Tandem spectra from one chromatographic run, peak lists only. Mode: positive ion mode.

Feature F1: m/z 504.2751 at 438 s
LARGE: 444.3067,184.8862,234.1115,383.2279,375.0248,148.1160,125.1131,132.9841,163.0364,501.9670,164.1178,254.1445,276.1262,399.3235,305.1834,437.2017,190.1292,392.2051,417.1392,236.1276,332.1780,193.1817

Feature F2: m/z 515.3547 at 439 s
LARGE: 214.0731,115.0200,224.8866,107.0043,367.3299,203.1486,174.9254,136.1142,163.0197,400.3622,148.0894,151.0416,143.0166,471.3492,140.0805,144.0225,145.0057,213.0726,411.3027,108.0298,139.0765,113.1358

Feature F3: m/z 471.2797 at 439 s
LARGE: 116.0557,371.3495,469.2345,101.0636,244.0780,287.0256,184.8916,172.1155,469.3423,142.9379,469.2819,469.3724,114.0351,333.2446
MEDIUM: 374.3507,152.0902,467.8904,198.0470,406.2411,469.4932,198.0694,468.1272

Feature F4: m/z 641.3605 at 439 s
LARGE: 121.0135,137.0076,606.9114,606.3870,283.2580,311.3013,249.0466,184.8835,607.3987,635.3157,260.1054,166.0446,392.3195,638.3742,122.9941,220.1576,354.8322,153.0033,311.3505,321.1356,449.2262,263.0956

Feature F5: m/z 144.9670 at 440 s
LARGE: 103.9579,121.9677,123.9610,131.9794,133.0847,105.9508,131.9641
MEDIUM: 122.9654,131.8916

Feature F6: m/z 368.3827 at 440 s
LARGE: 278.9784,100.9715,303.0074,123.1199,271.0634,327.2339,282.2745,193.1595,324.3209
MEDIUM: 282.7227,325.3205,165.8702,330.3806

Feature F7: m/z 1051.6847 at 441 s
LARGE: 537.3929,538.3968
MEDIUM: 539.4008,362.8504,503.2919,135.1199,479.3411,206.1006,275.7129,406.8468,538.4734,334.6701,188.9290,501.4453,508.9240,537.2134,158.9619,580.8086,151.1369,221.9654,572.2648,528.1147

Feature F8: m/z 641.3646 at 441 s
LARGE: 121.0125,153.0029,137.0081,283.2591,284.2579,311.2987,172.0185,255.2305,188.0875,346.7995,255.0430,341.1965,447.2916,606.3779,118.9948,251.2623,252.8896,132.0585,559.4172,173.0039,372.9387,441.1844

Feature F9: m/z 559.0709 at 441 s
LARGE: 552.5663,116.0715,281.2982,137.0608,205.1304,233.0196,343.0408,383.1694,371.2421,556.5968,357.0586,335.0927,437.7011,260.8891,514.3665,556.8456,322.1849,361.2298,184.8862,550.4072,173.0851,251.1299

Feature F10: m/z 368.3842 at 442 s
LARGE: 145.1711,324.3425,284.9961,133.0116,268.9706,165.0511,266.9948,142.0185,211.0151,225.0448,285.1406,326.3203,248.0081
MEDIUM: 246.2108

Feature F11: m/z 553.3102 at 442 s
LARGE: 115.9643,551.6393,550.6268,551.3653,223.0592,225.0434,284.9983,281.0655,356.2018,133.9773,551.4022,184.9863,299.0527,207.0331,218.1278,308.2470,490.3355,301.0638,439.2221,523.9613,391.2560,300.0677

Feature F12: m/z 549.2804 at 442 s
LARGE: 438.2175,298.3365,490.3122,547.3846,276.1626,489.3192,377.2286,549.2733,135.9703,186.8886,209.0519,210.0430,437.2349,214.0236,393.2464,147.1150,546.3809,254.1190,293.1571,377.1891,193.0477,547.3381

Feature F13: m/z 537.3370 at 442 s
LARGE: 147.0427,149.0427,341.0388,397.2227,207.0418,184.8958,299.0645,114.0372,226.0401,265.0263,355.1023,237.0102,395.3133,434.7129,281.0423,170.0199,207.9103,470.3216,404.2581,225.0414,286.0164,165.0205

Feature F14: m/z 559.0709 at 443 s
LARGE: 184.8862,133.0920,548.9611,135.1177,255.2466,355.1473,481.1252,193.1265,119.0926,152.1148,282.7999,166.0472,407.2406,371.2845,289.1401,545.9019,266.9998,557.3485,172.1622,279.2037,513.3021,217.0446

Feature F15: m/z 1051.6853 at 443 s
LARGE: 537.3916,538.3959
MEDIUM: 539.3947,540.3838
SMALL: 540.4114,404.8265,226.9530,372.0518,536.7342,184.8944,485.2986,221.7462,532.7949,536.5175,242.9260,135.0137,749.5034,475.4846,477.1176,281.8068,310.8381,404.2702

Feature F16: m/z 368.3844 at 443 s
LARGE: 110.1082,169.0922,146.1151,158.1001,366.4418,184.8890,281.0523,198.2460,107.0846,322.1457,324.3354,329.2027

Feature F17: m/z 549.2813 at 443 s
LARGE: 547.3765,377.1886,438.2177,490.3244,203.0806,325.0813,373.1696,491.3145,489.3150,269.1536,437.2197,144.0775,308.9778,505.3213,209.0482,547.3303,298.9303,239.1012,225.1135,276.1560,197.9827,105.0698

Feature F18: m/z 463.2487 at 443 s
LARGE: 461.3202,108.0837,176.1541,269.1438,350.0688,397.1989,187.0247,185.0080,207.9792,351.1678,312.1869,445.3201,96.0790,421.9084,419.2719,269.8723,243.9351,362.1307,352.1720,417.1475
MEDIUM: 381.1622

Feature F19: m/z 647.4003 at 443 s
LARGE: 595.7333,137.0061,171.0256,645.4302,175.0149,249.1817,378.2383,153.0097,322.1672,156.0178,391.3073,379.2336,493.1645,172.1100,226.9536,388.2466,558.2227,288.1968,404.1781,534.3146,139.0015,320.8611

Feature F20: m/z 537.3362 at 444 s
LARGE: 283.0343,491.2353,423.1890,457.3463,158.9546,227.0346,226.0372,505.0084,249.0593,315.1865,369.7638,475.3198,223.0610,389.2473,171.0595,246.0659,401.8571,407.2849,493.3326,184.8917,282.2715,453.3819

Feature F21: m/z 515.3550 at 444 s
LARGE: 248.1285,404.2068,344.1824,456.3097,202.1214,175.1112,230.1192,347.2225,457.3064,400.2491
MEDIUM: 266.1395,249.1365,124.1113,133.0301,176.1110,96.0439,143.0152,231.1170,144.0202,202.1600,331.2280,105.0005

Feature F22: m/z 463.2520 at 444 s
LARGE: 351.1777,135.0021,131.0315,190.9561,461.3448,184.8836,207.8731,378.4009,331.0650,371.3306,333.2085,129.9925,347.2485,130.0470,246.0065,419.2272,361.7296,331.1230,391.3232,425.3205,444.2626

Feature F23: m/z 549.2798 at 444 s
LARGE: 489.3169,298.3485,437.2196,377.1924,438.2182,217.1283,490.3169
MEDIUM: 378.1934,133.0232,210.0479,294.1531,547.3468,179.0636,225.0781,135.0808,207.1220,219.1343,542.4667,137.0982,161.0606,374.1623,162.0557

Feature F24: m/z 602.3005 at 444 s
LARGE: 292.1577,228.1400,246.1490,542.3421,274.1380,490.2447,366.2237,370.2027,201.1279,219.1343,348.2270,256.1285,95.0867
MEDIUM: 570.3248,145.0691,121.0640,183.1179,482.3191,518.3373,97.0294,431.2346,146.1055

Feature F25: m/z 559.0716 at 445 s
LARGE: 351.1458,525.3064,540.0545,169.0146,484.2646,441.3145,344.4247,382.9828,240.9203,420.3199,463.3003,436.4865,448.8296,195.1035,220.9261,253.2666,478.2791,135.0021,532.3679,346.7888,412.1106,557.3769

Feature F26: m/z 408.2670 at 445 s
LARGE: 148.1113,167.1081,133.0645,176.1225,152.0682,111.0416,194.1373,260.2179,232.1609,133.0875,159.0934,194.1170,222.1124,250.1785,120.0829,206.1494,152.0020,149.0947,240.1237,266.1648,146.1007,109.1019

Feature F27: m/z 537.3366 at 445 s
LARGE: 369.1967,133.1038,101.0577,129.9880,184.8864,250.9694,343.8673,533.2179,228.0854,342.8385,431.3422,371.1965,307.9469,265.2728,172.0710,223.0670,504.3781,306.7990,312.3313,405.2393,502.4358,283.2822

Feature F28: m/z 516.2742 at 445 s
LARGE: 202.1219,344.1841,456.3086,248.1294,175.1101,266.1363,143.0178,404.2083
MEDIUM: 174.1266,203.1262,457.3123,345.1824,220.1327,230.1142,405.2151,176.1154,203.1080,249.1299,193.1210,346.1073,105.0721,400.2482

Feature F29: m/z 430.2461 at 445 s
LARGE: 318.1675,311.2851,202.1233,287.1742
MEDIUM: 312.2891,280.7490,198.9893,427.3221,320.1773,381.4150,133.0623,277.8223,319.1705,427.3588,245.0773,158.9672,374.2278,428.3449,245.1022,174.0318,313.2675,184.8864

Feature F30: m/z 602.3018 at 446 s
LARGE: 292.1534,542.3436,543.3479,228.1367,246.1457,430.2180,490.2407,201.1226,247.1361,274.1440,152.1051,217.1121,256.1281
MEDIUM: 482.3379,178.9998,366.2348,370.1933,151.0882,179.1436,231.1735,181.0665,431.2326

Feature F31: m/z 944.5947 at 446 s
LARGE: 430.2909,537.3912
MEDIUM: 431.2925,318.1674,538.3979,539.3986,432.3034,435.2816,158.9647,497.7007,394.3052,216.9158,224.9734,169.1156,226.9521,433.3604,360.3835,378.9665,536.2480,909.6200,427.2559,365.4370

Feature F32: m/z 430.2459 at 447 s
LARGE: 318.1660,311.2894,149.1328,105.0577,258.2476,428.3525,374.2242,312.3068,312.2822,427.3479,254.7734,319.1728,111.0752,186.0193,427.3083
MEDIUM: 255.0816,195.0036,151.9358,175.8481,199.1326,428.3140,337.2789

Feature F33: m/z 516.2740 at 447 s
LARGE: 248.1264,202.1219,143.0168,404.1979,344.1819,456.3099,266.1398,115.0204
MEDIUM: 175.1129,220.1328,405.2055,230.1165,192.1434,345.1779,458.3164,96.0303,232.1247,121.0598,143.0428,122.0581,95.0829,118.9733

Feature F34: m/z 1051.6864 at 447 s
LARGE: 537.3936
MEDIUM: 538.3975,539.3967

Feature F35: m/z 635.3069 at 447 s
LARGE: 633.4530,463.2316,632.4103,633.4210,464.2240,205.0880,523.2559,575.3496,348.1523,187.1393,274.2251,577.3691,465.2328,617.4068,302.1806,587.4231,280.8992,373.1816,419.2275,524.3221,253.2320
MEDIUM: 496.8356

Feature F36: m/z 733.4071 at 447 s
LARGE: 730.5250,449.2147,561.3378,187.0723,618.4087,279.0858,301.2024,191.9724,233.0776,505.2816,191.0704,672.4723,280.0917,445.2618,549.6800,623.3599,226.9389,731.4697,206.0810,199.1158,219.1080,317.1649

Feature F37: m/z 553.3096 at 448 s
LARGE: 550.6179,378.2292,217.1211,301.2105,259.1502,519.3441,551.3353,492.3464,518.8402,236.1564,550.3368,131.0863,185.8850,367.2770,276.1618,298.3418,518.3514,200.1196,280.1659,551.2582,551.3655,282.0477

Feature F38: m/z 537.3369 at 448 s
LARGE: 504.2756,282.2817,369.2135,505.5769,460.6914,191.1433,150.0919,467.4866,526.6533,395.2069,496.3434,391.2802,478.2316,531.5834,162.1496,204.1372,208.2292,382.0218,299.0579,529.0894,534.3447,180.0077

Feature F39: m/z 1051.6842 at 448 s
LARGE: 537.3935,538.3969
MEDIUM: 539.3966

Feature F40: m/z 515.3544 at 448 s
LARGE: 143.0138,115.0209,266.1375
MEDIUM: 248.1221,513.4127,158.9698,184.8907,144.0251,115.0427,119.0906,174.1317,161.0337,172.1180,282.1279,102.9490,106.9962,145.0107,456.2990,145.0874,176.9582,166.9899,133.0326

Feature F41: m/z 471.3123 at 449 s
LARGE: 172.1160,180.0398,204.9797,116.0493,229.2261,250.0781,218.9548,220.9204,129.0482,366.1185,201.0920,128.1477,204.0860,419.2031,228.8646,463.2150,400.2035,430.4377,362.9155,360.1004,449.3445
MEDIUM: 285.0167

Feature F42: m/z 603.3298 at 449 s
LARGE: 537.3991,543.3816,274.1445,542.3411,325.2039,179.0009,177.1409,205.1307,229.9980,261.1950,197.1940,539.4261,327.2130,279.0777,97.8762,216.1063,263.1025,231.0889,116.0781,180.9836,124.0959,224.1532

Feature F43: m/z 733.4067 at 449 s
LARGE: 279.0865,226.9718
MEDIUM: 280.0938,731.5248,199.0821,442.8672,688.4769,161.0996,233.0861,730.5081,251.0818,359.2059,558.3127,561.3354,129.0549,297.1035,451.3633,147.0718,217.0825,184.8838,187.0875,538.3770

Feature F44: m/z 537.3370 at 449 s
LARGE: 369.2031,121.0619,535.4719,251.8655,360.8217,534.6111,180.9808,284.1772,332.2284,483.6999,155.0497,312.3206,370.2117,168.1077,453.6786,519.7974,192.9911,429.7481,434.8666,508.3636,230.8286,202.1184

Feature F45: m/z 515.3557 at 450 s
LARGE: 143.0151,115.0225,161.0262
MEDIUM: 202.1232,104.1194,349.2242,149.1327,105.0005,145.0154,107.0002,248.1399,377.1941,300.1979,484.2866,403.2906,513.4511,133.0327,346.7925,429.3245,235.0993,295.2943,330.1315

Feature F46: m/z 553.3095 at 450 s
LARGE: 550.6269,551.6401,276.1495,551.3564,438.2596,380.2304,215.0527,218.1279,109.0687,135.0461,283.2520,297.0942,298.3499,202.1204,216.0520
MEDIUM: 362.8735,491.3490,332.2139,133.0071,195.0535,200.1110,217.1210

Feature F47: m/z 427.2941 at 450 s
LARGE: 203.0693,203.8784,215.1020,285.3223,186.0979,198.1144,163.1571,358.1353,374.8825,185.1326,266.3304,309.2719,213.0699,311.2899,361.8128,225.0061,312.3136
MEDIUM: 386.1557,147.0668,357.1642

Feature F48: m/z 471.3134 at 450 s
LARGE: 172.1129,116.0516,142.9427,250.0685,171.8517,469.3340,469.7437,151.0784,407.3813,290.9094,125.1266,306.1266,185.1137,270.0294,279.9725,149.0525
MEDIUM: 466.4498,200.8577,295.1131,185.9296,380.1955,101.0576

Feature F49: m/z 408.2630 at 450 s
LARGE: 164.1015,179.2155,323.2434,206.1551,250.7802,221.1658,163.1469,178.1275,250.1795,279.2138,150.0893,193.0491,332.8018
MEDIUM: 244.9558,400.2749,182.9808,266.1811,406.3417,352.1236,396.3310

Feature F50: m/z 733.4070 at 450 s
LARGE: 279.0827,554.3647,99.0590,301.0640,673.4559,135.0461,175.0387,233.0866,241.0995,173.0774,192.9330,730.4973,235.0974,561.3224,681.4606,137.0120,280.0924,494.3100,538.3817,113.8780,730.5424,330.8225

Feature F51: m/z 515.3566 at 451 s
LARGE: 143.0152,115.0230,184.8918
MEDIUM: 161.0256,141.1189,99.0610,104.9976,133.0312,145.0138,215.1345,266.1487,247.8768,309.8286,140.8684,220.1283,146.8257,513.3647,333.1941,144.0131,473.3046,420.4017,475.3026

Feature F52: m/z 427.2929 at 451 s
LARGE: 131.0885,302.1978,189.1592,158.9661,108.0796,198.1032,200.9903,116.1145,285.1442,311.2946,312.2750,357.1982
MEDIUM: 116.8641

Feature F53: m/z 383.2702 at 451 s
LARGE: 205.0138,184.8918,197.8064,160.0353,381.0303,368.3875,115.0405,202.0497

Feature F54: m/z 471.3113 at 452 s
LARGE: 129.0549,398.2668,426.4870,187.1010,235.0414,298.7928,253.1178,329.1849,111.0416,155.9530,184.9838,200.0603,244.8375,164.9286,172.1200,323.7553,325.0744,430.2806,341.8848

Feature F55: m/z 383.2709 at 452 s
LARGE: 153.9959,294.6962,107.0847,121.0291,255.2214,378.8193,383.2751,324.3608,301.9315,381.3334,209.9817,338.2590,213.7619

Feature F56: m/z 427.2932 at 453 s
LARGE: 311.2898,219.0519,238.7784,284.1375,213.0090,105.0373,425.0253,234.0935,372.8625,185.1571,213.1048,368.1584,158.9622,289.1911

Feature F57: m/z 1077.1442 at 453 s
LARGE: 538.4039,539.3890,546.8047,231.0737,158.9647,280.2590,677.3370,911.0612,301.2230,360.0247,529.3694,563.4801,303.0217,462.9622,243.9353,252.8678,301.2852,614.5270,226.9537,360.1493,537.3840,308.9011

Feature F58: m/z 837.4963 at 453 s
LARGE: 226.9460,362.9295,539.3890,158.9624,380.9022,275.1651,203.1006,252.8773,242.8580,192.0054,360.8635,537.3877,104.8904,249.1254,277.1427,704.4265,351.1164,371.1697,774.5817,498.9047,392.2097,309.1670

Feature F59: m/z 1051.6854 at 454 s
LARGE: 537.3947,538.3970
MEDIUM: 539.3956

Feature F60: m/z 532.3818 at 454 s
LARGE: 143.0184,179.1037,530.4221,429.2783,480.7155,311.2983,193.0106,115.0236,529.3942,453.3865,390.2416,193.0493,530.3682,412.3695,177.0932,133.0279,161.0264,194.9952,530.3399,395.3493,447.3051,529.4337

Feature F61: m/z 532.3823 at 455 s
LARGE: 529.3652,143.0130,530.3724,529.4080,167.1468,204.1315,233.0231,193.0493,167.0722,370.0244,137.0564,144.9652,195.0703,211.0184,218.1458,257.9055,94.9511,97.8802,147.0453,235.1788,265.1693,227.0169

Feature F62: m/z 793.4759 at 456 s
LARGE: 388.1648,242.1732,301.2059,182.9568,255.9374,790.5541,304.1454,791.6400,252.8806,320.8509,408.2136,184.8946,297.8272,365.2015,373.2163,567.4252,243.9355,362.1653,427.2110,533.0574,712.4995,416.7132

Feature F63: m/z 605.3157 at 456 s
LARGE: 537.3940,269.1507,543.3902,537.3253
MEDIUM: 603.4026,603.4415,306.9492,491.2711,346.2890,225.0810,209.0773,389.2202,138.8750,163.0752,331.2030,180.9917,317.1330,363.1810,538.3976,557.3822,166.9822,410.2840

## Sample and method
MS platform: maXis
Run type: standard
Method: Bruker maXis qTOF, positive ESI, C18 reversed phase LC-MS/MS
Material: natural product library compound MLS000736497
Title: NIH Natural Products Library
Repository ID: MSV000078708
